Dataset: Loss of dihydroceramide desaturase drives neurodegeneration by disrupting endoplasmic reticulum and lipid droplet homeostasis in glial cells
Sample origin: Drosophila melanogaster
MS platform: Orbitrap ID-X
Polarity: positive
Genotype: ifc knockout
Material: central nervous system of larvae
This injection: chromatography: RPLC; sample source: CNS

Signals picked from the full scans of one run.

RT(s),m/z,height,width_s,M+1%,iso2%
889,661.518,3.8e4,3,-,-
889,654.362,3.2e4,5,-,-
890,605.456,1.3e5,5,-,-
890,934.434,7.3e4,8,-,-
890,573.488,7.3e4,6,42,-
890,1428.006,3.9e4,3,54,-
891,815.627,5.0e4,7,58,-
892,759.474,7.8e4,7,22,-
892,891.474,3.0e4,6,-,-
893,912.453,9.9e4,7,42,-
893,890.471,5.5e4,7,-,-
893,978.398,3.4e4,6,40,-
893,935.438,3.0e4,6,-,-
893,758.471,1.8e5,7,-,-
893,253.239,6.5e4,15,-,-
893,470.420,6.5e4,26,-,-
893,801.612,5.4e4,7,51,-
893,956.416,5.3e4,6,-,-
893,843.448,4.8e4,8,-,-
893,767.557,3.0e4,24,-,-
895,434.846,5.8e4,32,-,-
895,724.507,4.9e4,20,-,-
897,541.806,3.2e4,22,-,-
898,440.863,1.3e5,32,-,-
898,517.903,7.3e4,9,68,-
898,1034.797,5.4e4,7,66,29
898,790.559,5.1e4,5,52,-
898,224.907,4.3e4,32,-,-
898,412.873,3.3e4,25,-,-
898,305.912,3.3e4,33,-,-
898,418.881,1.8e5,33,-,-
898,766.523,1.3e5,6,46,13
898,242.917,2.0e5,33,-,-
898,396.899,1.4e5,32,-,-
898,255.945,6.7e4,35,-,-
898,456.828,4.4e4,23,-,-
898,282.906,4.3e4,32,-,-
899,288.922,3.9e4,35,-,-
900,547.823,3.4e4,14,-,-
900,724.572,1.2e5,6,44,12
